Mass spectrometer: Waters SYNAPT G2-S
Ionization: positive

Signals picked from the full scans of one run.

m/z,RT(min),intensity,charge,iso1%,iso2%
313.879,14.17,2.2e2,-,-,-
174.878,14.17,1.8e2,-,-,-
116.928,14.17,1.7e2,-,-,-
177.948,14.17,1.7e2,-,-,-
287.919,14.25,3.2e2,-,-,-
270.907,14.25,2.7e2,-,-,-
410.818,14.25,1.9e2,-,-,-
117.960,14.30,2.2e2,-,-,-
212.937,14.30,1.5e2,-,-,-
302.078,14.30,1.1e2,-,-,-
179.991,14.36,2.2e2,-,-,-
325.863,14.36,1.7e2,-,-,-
385.850,14.36,1.7e2,-,-,-
247.883,14.36,1.7e2,-,-,-
140.964,14.36,1.6e2,-,-,-
105.034,14.36,1.4e2,-,-,-
275.875,14.36,1.4e2,-,-,-
156.993,14.36,1.3e2,-,-,-
135.044,14.36,1.2e2,-,-,-
124.957,14.50,5.6e2,-,-,-
310.935,14.50,2.3e2,-,-,-
407.820,14.50,1.4e2,-,-,-
296.911,14.57,3.6e2,-,-,-
251.910,14.57,1.4e2,-,-,-
138.974,14.57,1.3e2,-,-,-
